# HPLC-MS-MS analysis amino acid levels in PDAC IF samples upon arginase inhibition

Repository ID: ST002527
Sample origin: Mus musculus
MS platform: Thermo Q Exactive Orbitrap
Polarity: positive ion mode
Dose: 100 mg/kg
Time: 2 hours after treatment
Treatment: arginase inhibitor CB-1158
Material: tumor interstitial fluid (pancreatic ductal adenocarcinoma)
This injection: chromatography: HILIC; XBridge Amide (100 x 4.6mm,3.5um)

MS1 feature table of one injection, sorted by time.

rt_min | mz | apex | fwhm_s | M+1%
11.01 | 201.0261 | 3.8e4 | 61 | -
11.01 | 331.0441 | 3.8e4 | 31 | -
11.04 | 184.0455 | 3.5e4 | 28 | -
11.09 | 184.1035 | 3.3e4 | 12 | -
11.14 | 302.2431 | 4.3e4 | 56 | -
11.16 | 395.1946 | 3.2e4 | 52 | -
11.16 | 221.1492 | 3.2e4 | 20 | -
11.19 | 123.0552 | 7.1e5 | 15 | -
11.19 | 162.1122 | 1.3e5 | 73 | -
11.19 | 132.0768 | 5.2e4 | 80 | -
11.19 | 126.0219 | 4.0e4 | 11 | -
11.21 | 149.1283 | 2.9e5 | 17 | 6
11.21 | 147.0782 | 5.6e4 | 21 | -
11.21 | 138.1158 | 3.4e4 | 9 | -
11.24 | 337.1453 | 4.0e4 | 71 | -
11.24 | 120.0805 | 4.0e4 | 89 | -
11.27 | 246.2060 | 2.6e5 | 55 | 14
11.27 | 286.2484 | 1.8e5 | 47 | 16
11.27 | 184.0663 | 1.1e5 | 15 | -
11.27 | 345.0772 | 3.8e4 | 53 | -
11.27 | 324.1577 | 3.5e4 | 43 | -
11.27 | 351.1573 | 3.4e4 | 47 | -
11.29 | 155.0869 | 7.0e4 | 53 | -
11.29 | 139.1226 | 3.2e4 | 62 | -
11.37 | 225.1316 | 4.4e4 | 24 | -
11.39 | 81.0447 | 7.9e5 | 34 | -
11.39 | 166.0974 | 3.1e4 | 65 | -
11.42 | 146.1721 | 3.7e4 | 8 | -
11.45 | 259.0598 | 4.1e4 | 67 | -
11.45 | 181.1697 | 3.5e4 | 20 | -
11.45 | 275.9753 | 3.1e4 | 15 | -
11.47 | 123.0551 | 6.7e5 | 11 | -
11.47 | 204.1471 | 1.5e5 | 16 | -
11.47 | 168.1389 | 6.5e4 | 27 | -
11.47 | 258.0041 | 5.8e4 | 31 | -
11.47 | 158.1285 | 5.1e4 | 15 | -
11.47 | 260.0575 | 5.0e4 | 22 | -
11.47 | 255.0578 | 3.8e4 | 27 | -
11.47 | 301.0838 | 3.5e4 | 22 | -
11.47 | 75.0633 | 3.4e4 | 77 | -
